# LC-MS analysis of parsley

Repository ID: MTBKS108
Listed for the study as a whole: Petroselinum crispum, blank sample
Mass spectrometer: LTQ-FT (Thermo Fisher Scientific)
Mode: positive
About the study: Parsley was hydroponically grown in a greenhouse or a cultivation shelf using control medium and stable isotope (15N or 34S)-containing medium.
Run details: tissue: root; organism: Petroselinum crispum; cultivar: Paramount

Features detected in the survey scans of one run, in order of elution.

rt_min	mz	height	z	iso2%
13.97	614.324	1.4e5	-	-
13.99	502.212	6.8e5	1	-
13.99	694.213	2.2e5	1	-
13.99	460.202	1.6e5	1	-
14.23	585.106	1.6e5	1	8
14.26	564.176	1.7e5	1	3
14.59	494.170	1.4e5	1	-
14.65	381.079	1.9e5	-	-
14.68	360.150	2.7e5	1	3
15.20	647.075	1.6e5	1	9
18.23	522.217	3.3e5	-	-
20.34	310.087	3.1e5	-	-
20.34	664.116	2.3e5	-	-
20.45	332.134	1.3e5	1	-
21.30	470.186	2.5e5	1	2
21.37	338.144	1.6e5	1	2
21.50	698.307	2.8e5	1	-
21.54	358.170	3.8e5	-	-
23.63	472.238	1.4e5	1	2
24.69	485.097	3.4e5	1	-
24.72	542.118	2.2e5	1	-
25.04	698.306	2.7e6	1	4
25.04	358.170	1.1e6	1	2
25.04	473.187	2.9e5	1	2
25.04	605.229	2.3e5	1	6
25.04	386.202	2.1e5	1	2
25.04	719.238	1.5e5	1	7
25.04	703.264	1.4e5	1	7
26.00	485.096	4.5e5	1	1
26.16	542.118	5.8e5	1	1
27.23	474.181	1.3e5	1	2
27.79	372.186	4.1e5	1	1
27.79	726.338	2.1e5	1	6
28.23	372.186	5.4e5	1	1
28.26	726.338	4.4e5	1	5
28.29	520.238	4.5e5	1	2
28.59	322.212	3.7e5	1	1
28.86	460.181	2.0e5	1	-
29.27	322.212	4.2e5	1	1
31.12	474.254	1.7e5	1	2
